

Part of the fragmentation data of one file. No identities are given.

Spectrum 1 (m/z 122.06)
{"mz": [77.0385, 79.0542, 95.0491, 105.0335, 122.0600],
 "intensity": [2, 72, 3, 100, 100]}
